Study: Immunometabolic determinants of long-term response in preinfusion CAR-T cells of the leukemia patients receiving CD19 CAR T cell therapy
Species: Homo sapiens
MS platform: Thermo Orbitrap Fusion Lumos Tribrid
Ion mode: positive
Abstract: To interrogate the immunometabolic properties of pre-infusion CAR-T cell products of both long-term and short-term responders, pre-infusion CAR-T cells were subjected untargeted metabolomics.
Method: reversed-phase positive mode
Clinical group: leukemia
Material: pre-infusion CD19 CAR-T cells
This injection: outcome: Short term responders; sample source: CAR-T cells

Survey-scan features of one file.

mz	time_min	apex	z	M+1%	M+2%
589.2995	11.94	5.0e5	-	-	-
835.6023	11.94	3.4e5	-	-	-
429.3188	11.94	3.0e5	-	-	-
606.3885	11.94	2.9e5	-	-	-
424.3634	11.94	2.8e5	-	-	-
778.5740	11.94	2.7e5	1	58	-
562.3621	11.94	2.6e5	-	-	-
653.5505	11.94	2.2e5	-	-	-
650.4145	11.94	2.0e5	-	-	-
744.5905	11.94	1.9e5	-	-	-
339.2895	11.94	1.7e5	-	-	-
908.7160	11.94	1.6e5	-	-	-
833.5878	11.95	1.2e6	-	-	-
243.9418	11.95	9.7e5	-	-	-
130.1589	11.95	9.2e5	-	-	-
605.5498	11.95	8.9e5	1	41	-
613.6399	11.95	7.3e5	-	-	-
570.4579	11.95	7.0e5	1	37	-
748.5278	11.95	6.8e5	1	54	-
612.6286	11.95	6.4e5	-	-	-
770.5680	11.95	5.8e5	-	-	-
794.5675	11.95	4.6e5	-	-	-
753.5630	11.95	4.6e5	1	50	-
641.6625	11.95	4.5e5	-	-	-
750.5427	11.95	4.4e5	-	-	-
775.5450	11.95	4.1e5	1	46	-
731.6065	11.95	3.9e5	-	-	-
734.5999	11.95	3.2e5	-	-	-
721.5942	11.95	3.0e5	-	-	-
502.2931	11.95	2.8e5	-	-	-
824.6475	11.95	2.8e5	-	-	-
799.6703	11.95	2.6e5	-	-	-
901.6743	11.95	2.5e5	-	-	-
611.6263	11.95	2.4e5	-	-	-
732.5880	11.95	2.4e5	-	-	-
727.6315	11.95	2.2e5	-	-	-
599.5035	11.95	2.2e5	-	-	-
932.6211	11.95	2.0e5	-	-	-
882.6009	11.95	1.7e5	-	-	-
722.5566	11.95	1.6e5	-	-	-
651.5349	11.95	1.6e5	-	-	-
778.6189	11.95	1.5e5	-	-	-
909.5458	11.96	1.2e6	1	49	-
178.2855	11.96	9.7e5	-	-	-
902.6751	11.96	9.5e5	-	-	-
610.1845	11.96	6.3e5	1	46	-
614.4841	11.96	5.7e5	1	39	-
885.5462	11.96	5.2e5	1	73	-
813.6184	11.96	5.0e5	-	-	-
889.5785	11.96	4.9e5	1	50	-
904.5908	11.96	4.8e5	1	52	-
658.5103	11.96	4.4e5	-	-	-
718.5384	11.96	4.4e5	1	44	-
379.9167	11.96	4.2e5	-	-	-
770.5091	11.96	4.1e5	-	-	-
778.5368	11.96	3.9e5	-	-	-
740.5222	11.96	3.7e5	1	56	-
729.6472	11.96	3.6e5	-	-	-
796.5228	11.96	3.3e5	-	-	-
880.5881	11.96	3.0e5	-	-	-
812.5191	11.96	3.0e5	1	52	-
528.3089	11.96	3.0e5	-	-	-
764.5216	11.96	2.7e5	-	-	-
473.3450	11.96	2.1e5	-	-	-
694.4413	11.96	2.0e5	-	-	-
216.9227	11.97	1.0e6	-	-	-
933.5429	11.97	8.7e5	1	58	-
906.6054	11.97	8.1e5	1	61	24
930.6975	11.97	7.8e5	-	-	-
115.1228	11.97	6.6e5	-	-	-
644.6815	11.97	5.9e5	-	-	-
887.5625	11.97	5.3e5	1	53	-
931.5281	11.97	4.2e5	1	65	-
425.1349	11.97	4.2e5	-	-	-
447.9041	11.97	3.9e5	-	-	-
655.5662	11.97	3.9e5	1	43	-
218.9197	11.97	3.5e5	-	-	-
932.7123	11.97	3.3e5	-	-	-
512.4158	11.97	3.2e5	-	-	-
493.1223	11.97	3.1e5	-	-	-
907.5282	11.97	3.0e5	-	-	-
925.7433	11.97	2.8e5	-	-	-
859.5302	11.97	2.6e5	-	-	-
952.6798	11.97	2.6e5	-	-	-
929.6941	11.97	2.4e5	-	-	-
556.4421	11.97	2.3e5	-	-	-
515.8920	11.97	2.2e5	-	-	-
311.9682	11.97	1.7e5	-	-	-
878.5791	11.97	1.7e5	-	-	-
757.6695	11.97	1.5e5	-	-	-
294.9390	11.98	1.2e6	-	-	-
178.1227	11.98	1.1e6	-	-	-
186.2217	11.98	9.5e5	-	-	-
194.1176	11.98	7.5e5	-	-	-
897.7264	11.98	6.8e5	1	42	-
214.2528	11.98	5.2e5	-	-	-
924.6573	11.98	4.5e5	-	-	-
772.5238	11.98	4.2e5	1	54	-
218.2114	11.98	3.5e5	-	-	-
142.1590	11.98	3.5e5	-	-	-
138.0912	11.98	3.4e5	-	-	-
310.9131	11.98	3.1e5	-	-	-
1001.5307	11.98	2.7e5	-	-	-
136.1120	11.98	2.2e5	-	-	-
923.7409	11.98	1.8e5	-	-	-
918.5413	11.98	1.7e5	-	-	-
422.8822	11.98	1.7e5	-	-	-
583.8787	11.98	1.7e5	-	-	-
242.9255	11.99	1.4e6	-	-	-
814.6316	11.99	1.4e6	1	51	-
837.6815	11.99	1.3e6	1	52	16
802.7265	11.99	1.3e6	-	-	-
768.5897	11.99	1.2e6	1	51	-
796.5832	11.99	1.2e6	1	42	14
850.5542	11.99	1.0e6	1	63	37
566.8888	11.99	1.0e6	-	-	-
798.5410	11.99	1.0e6	1	42	16
829.7454	11.99	1.0e6	-	-	-
834.5967	11.99	9.5e5	-	-	-
754.5366	11.99	8.6e5	1	63	-
836.6147	11.99	8.5e5	1	48	-
114.0912	11.99	8.2e5	-	-	-
446.8879	11.99	7.8e5	-	-	-
800.6160	11.99	7.7e5	1	54	-
852.7300	11.99	7.5e5	1	24	-
720.5906	11.99	7.4e5	-	-	-
634.8766	11.99	7.4e5	-	-	-
772.5844	11.99	7.1e5	1	54	-
895.7163	11.99	7.0e5	1	66	-
835.6662	11.99	6.8e5	1	53	-
828.5515	11.99	6.7e5	1	53	-
878.6991	11.99	6.5e5	1	49	-
772.6217	11.99	6.2e5	1	50	22
723.5422	11.99	6.0e5	-	-	-
854.5680	11.99	5.8e5	1	66	-
704.5229	11.99	5.7e5	-	-	-
820.5249	11.99	5.6e5	1	55	-
378.9004	11.99	5.5e5	-	-	-
794.6060	11.99	5.4e5	1	33	-
766.5744	11.99	5.2e5	1	46	-
420.8854	11.99	5.1e5	-	-	-
856.5832	11.99	5.0e5	1	55	-
621.4344	11.99	4.8e5	-	-	-
858.7676	11.99	4.7e5	-	-	-
720.5536	11.99	4.6e5	1	45	-
556.8612	11.99	4.5e5	-	-	-
184.0734	11.99	4.5e5	-	-	-
770.8508	11.99	4.4e5	-	-	-
872.5389	11.99	3.9e5	1	42	-
807.6359	11.99	3.9e5	-	-	-
818.6395	11.99	3.9e5	-	-	-
514.8753	11.99	3.8e5	-	-	-
352.8977	11.99	3.8e5	-	-	-
880.7488	11.99	3.7e5	-	-	-
801.7239	11.99	3.4e5	-	-	-
833.6509	11.99	3.4e5	-	-	-
781.6201	11.99	3.3e5	-	-	-
752.5208	11.99	3.2e5	-	-	-
828.7379	11.99	3.1e5	-	-	-
796.6233	11.99	3.1e5	1	49	-
824.7088	11.99	3.1e5	-	-	-
876.5683	11.99	3.1e5	-	-	-
718.5744	11.99	3.1e5	-	-	-
792.5898	11.99	3.0e5	-	-	-
742.5725	11.99	3.0e5	-	-	-
822.5975	11.99	2.9e5	-	-	-
795.5720	11.99	2.9e5	-	-	-
906.8273	11.99	2.7e5	-	-	-
824.5438	11.99	2.4e5	-	-	-
728.5218	11.99	2.3e5	-	-	-
635.4895	11.99	2.3e5	-	-	-
707.5418	11.99	2.3e5	-	-	-
820.5837	11.99	2.3e5	-	-	-
851.7268	11.99	2.3e5	-	-	-
809.6520	11.99	2.1e5	-	-	-
779.5402	11.99	1.9e5	-	-	-
802.5358	11.99	1.8e5	-	-	-
846.5406	11.99	1.8e5	-	-	-
329.1572	11.99	1.8e5	-	-	-
800.7138	11.99	1.8e5	-	-	-
921.7324	11.99	1.7e5	-	-	-
871.7114	11.99	1.6e5	-	-	-
140.0681	12.00	1.4e6	-	-	-
540.8897	12.00	9.4e5	-	-	-
608.8774	12.00	8.2e5	-	-	-
702.8638	12.00	8.0e5	-	-	-
730.5387	12.00	7.7e5	1	57	-
472.9021	12.00	6.9e5	-	-	-
488.8733	12.00	4.4e5	-	-	-
838.8384	12.00	4.1e5	-	-	-
744.8520	12.00	3.4e5	-	-	-
152.0706	12.00	2.9e5	-	-	-
624.8488	12.00	2.8e5	-	-	-
692.8356	12.00	2.5e5	-	-	-
880.8256	12.00	2.2e5	-	-	-
869.6985	12.00	2.0e5	-	-	-
760.8228	12.00	2.0e5	-	-	-
790.5762	12.00	1.5e5	-	-	-
156.0421	12.01	4.1e5	-	-	-
496.3400	12.01	2.3e5	-	-	-
798.6360	12.01	2.1e5	-	-	-
678.5073	12.01	2.0e5	-	-	-
706.5377	12.02	5.3e5	-	-	-
152.0473	12.02	2.7e5	-	-	-
737.5799	12.02	2.2e5	-	-	-
594.3766	12.02	1.7e5	-	-	-
304.8952	12.02	1.6e5	-	-	-
111.0916	12.02	7.7e5	-	-	-
288.9220	12.02	6.8e5	-	-	-
338.3419	12.02	6.3e5	1	28	-
675.5440	12.02	4.0e5	1	45	-
306.8948	12.02	3.4e5	-	-	-
165.1134	12.02	2.5e5	-	-	-
178.1088	12.02	2.0e5	-	-	-
732.6120	12.02	1.7e5	-	-	-
238.9075	12.02	1.7e5	-	-	-
222.1126	12.02	1.5e5	-	-	-
137.0821	12.02	1.5e5	-	-	-
217.1196	12.03	7.7e5	-	-	-
128.0191	12.03	7.5e5	-	-	-
151.0978	12.03	7.3e5	-	-	-
220.9346	12.03	4.9e5	-	-	-
192.1244	12.03	3.9e5	-	-	-
176.0930	12.03	2.8e5	-	-	-
150.1026	12.03	2.7e5	-	-	-
190.1087	12.03	2.1e5	-	-	-
128.0818	12.03	1.6e5	-	-	-
100.5098	12.04	1.3e6	-	-	-
110.0086	12.04	9.6e5	-	-	-
152.9471	12.04	4.0e5	-	-	-
259.9359	12.04	3.5e5	-	-	-
138.0273	12.04	3.5e5	-	-	-
350.8925	12.04	3.4e5	-	-	-
266.9276	12.04	3.3e5	-	-	-
368.8652	12.04	2.8e5	-	-	-
112.5189	12.04	2.2e5	-	-	-
130.0168	12.04	1.7e5	-	-	-
193.9738	12.04	1.5e5	-	-	-
140.9956	12.05	1.4e6	-	-	-
275.9124	12.05	1.2e6	-	-	-
115.9639	12.05	1.1e6	-	-	-
143.9590	12.05	1.1e6	-	-	-
282.9050	12.05	9.1e5	-	-	-
154.0050	12.05	8.5e5	-	-	-
111.5218	12.05	8.5e5	-	-	-
112.9783	12.05	7.0e5	-	-	-
403.8750	12.05	6.2e5	-	-	-
142.9912	12.05	5.8e5	-	-	-
300.8780	12.05	5.6e5	-	-	-
293.8851	12.05	5.0e5	-	-	-
214.9174	12.05	4.8e5	-	-	-
314.9437	12.05	4.8e5	-	-	-
291.9276	12.05	4.5e5	-	-	-
291.8898	12.05	4.4e5	-	-	-
273.9547	12.05	4.0e5	-	-	-
161.9695	12.05	4.0e5	-	-	-
116.9718	12.05	3.9e5	-	-	-
185.9834	12.05	3.9e5	-	-	-
385.9021	12.05	3.8e5	-	-	-
102.5355	12.05	3.6e5	-	-	-
188.9786	12.05	3.6e5	-	-	-
145.9544	12.05	3.4e5	-	-	-
257.9772	12.05	3.3e5	-	-	-
369.9245	12.05	3.2e5	-	-	-
129.9791	12.05	3.2e5	-	-	-
232.9283	12.05	3.1e5	-	-	-
101.5087	12.05	3.1e5	-	-	-
405.8706	12.05	3.1e5	-	-	-
140.9856	12.05	2.8e5	-	-	-
332.9164	12.05	2.7e5	-	-	-
125.0379	12.05	2.7e5	-	-	-
423.8434	12.05	2.6e5	-	-	-
387.8976	12.05	2.5e5	-	-	-
277.9098	12.05	2.5e5	-	-	-
171.0056	12.05	2.2e5	-	-	-
410.7622	12.05	2.1e5	-	-	-
116.0018	12.05	2.0e5	-	-	-
302.8735	12.05	2.0e5	-	-	-
418.8800	12.05	2.0e5	-	-	-
167.9863	12.05	1.9e5	-	-	-
100.0243	12.05	1.8e5	-	-	-
163.9649	12.05	1.8e5	-	-	-
316.9389	12.05	1.7e5	-	-	-
371.2646	12.05	1.7e5	-	-	-
280.9933	12.05	1.7e5	-	-	-
270.2424	12.05	1.7e5	-	-	-
144.9568	12.05	1.6e5	-	-	-
341.9043	12.05	1.6e5	-	-	-
142.9836	12.05	1.5e5	-	-	-
139.0178	12.06	1.4e6	-	-	-
207.0175	12.06	6.8e5	-	-	-
113.0166	12.06	5.9e5	-	-	-
140.9616	12.06	5.7e5	-	-	-
181.9884	12.06	5.5e5	-	-	-
165.9909	12.06	5.3e5	-	-	-
156.9906	12.06	5.2e5	-	-	-
143.9809	12.06	4.7e5	-	-	-
399.7697	12.06	4.4e5	2	48	-
100.0111	12.06	3.9e5	-	-	-
100.0139	12.06	3.5e5	-	-	-
270.9197	12.06	3.3e5	-	-	-
271.9166	12.06	3.1e5	-	-	-
112.5195	12.06	2.6e5	-	-	-
334.9128	12.06	2.3e5	-	-	-
421.8477	12.06	2.1e5	-	-	-
124.9644	12.06	2.0e5	-	-	-
138.9800	12.06	2.0e5	-	-	-
190.9790	12.06	1.6e5	-	-	-
101.0116	12.06	1.6e5	-	-	-
478.3293	12.06	1.6e5	-	-	-
174.9568	12.06	1.5e5	-	-	-
802.6622	12.07	8.4e5	-	-	-
112.9667	12.07	5.1e5	-	-	-
830.6846	12.07	4.1e5	-	-	-
117.9595	12.07	3.6e5	-	-	-
235.9623	12.07	3.2e5	-	-	-
209.0129	12.07	2.8e5	-	-	-
233.9667	12.07	2.8e5	-	-	-
111.5189	12.07	2.7e5	-	-	-
158.9860	12.07	2.0e5	-	-	-
354.9322	12.07	1.8e5	-	-	-
251.9394	12.08	1.6e5	-	-	-
149.9528	12.08	1.6e5	-	-	-
113.9636	12.09	7.0e5	-	-	-
147.0309	12.09	5.4e5	-	-	-
800.6479	12.09	2.4e5	1	75	-
790.5584	12.09	1.7e5	1	59	-
153.9933	12.09	1.5e5	-	-	-
788.5446	12.09	1.5e5	-	-	-
122.0192	12.09	1.5e5	-	-	-
223.9885	12.10	7.4e5	-	-	-
145.0353	12.10	6.9e5	-	-	-
165.9828	12.10	6.3e5	-	-	-
132.0035	12.10	6.1e5	-	-	-
150.0142	12.10	3.7e5	-	-	-
173.0301	12.10	3.7e5	-	-	-
178.9908	12.11	1.7e5	-	-	-
195.9935	12.12	4.4e5	-	-	-
154.9669	12.12	2.1e5	-	-	-
126.9720	12.13	1.8e5	-	-	-
131.1178	12.14	5.9e5	-	-	-
123.0553	12.17	5.7e5	-	-	-
176.0135	12.19	1.7e5	-	-	-
130.0079	12.23	4.1e5	-	-	-
139.0178	12.24	2.1e5	-	-	-
124.0869	12.25	3.0e5	-	-	-
125.9862	12.27	1.0e6	-	-	-
130.0079	12.31	3.8e5	-	-	-
113.1072	12.31	3.2e5	1	8	-
172.9563	12.36	1.8e5	-	-	-
130.0079	12.37	4.0e5	-	-	-
111.0202	12.41	3.9e5	-	-	-
130.0079	12.42	4.4e5	-	-	-
127.0865	12.42	2.9e5	-	-	-
137.9874	12.43	5.5e5	-	-	-
140.0817	12.43	1.9e5	-	-	-
110.0200	12.45	2.1e5	-	-	-
130.9663	12.47	3.9e5	-	-	-
127.0865	12.47	3.3e5	-	-	-
111.9844	12.48	2.1e5	-	-	-
124.0869	12.49	5.7e5	1	8	-
127.0865	12.49	3.5e5	-	-	-
113.1072	12.50	3.7e5	-	-	-
169.9773	12.51	8.7e5	-	-	-
115.0865	12.53	3.0e5	-	-	-
190.9931	12.53	1.5e5	-	-	-
199.9880	12.55	4.2e5	-	-	-
143.0396	12.56	6.2e5	1	5	-
137.9874	12.56	6.2e5	1	5	-
130.9663	12.57	4.8e5	-	-	-
130.0079	12.57	4.6e5	-	-	-
127.0866	12.57	3.9e5	-	-	-
115.0865	12.57	3.1e5	-	-	-
130.0079	12.64	4.9e5	-	-	-
130.9663	12.67	5.6e5	-	-	-
125.9862	12.68	6.8e5	-	-	-
171.9929	12.68	4.9e5	-	-	-
162.9981	12.68	2.3e5	-	-	-
176.9720	12.69	4.3e5	-	-	-
159.9647	12.69	1.6e5	-	-	-
154.9902	12.70	9.5e5	1	5	-
127.0866	12.70	4.7e5	-	-	-
115.0865	12.70	4.0e5	-	-	-
111.0552	12.70	2.0e5	-	-	-
182.9853	12.71	8.4e5	-	-	-
130.9663	12.71	6.3e5	-	-	-
130.0079	12.71	4.6e5	-	-	-
303.8840	12.74	2.0e5	-	-	-
115.0865	12.76	4.0e5	-	-	-
111.9683	12.76	1.7e5	-	-	-
130.9663	12.79	5.7e5	-	-	-
129.1022	12.87	3.7e5	-	-	-
131.0815	12.88	3.3e5	-	-	-
197.1033	12.88	2.1e5	-	-	-
257.1932	12.88	1.5e5	-	-	-
140.0818	12.89	2.8e5	-	-	-
179.0928	12.89	1.6e5	-	-	-
137.0707	12.89	1.5e5	-	-	-
173.1284	12.90	6.4e5	-	-	-
115.0865	12.90	5.0e5	-	-	-
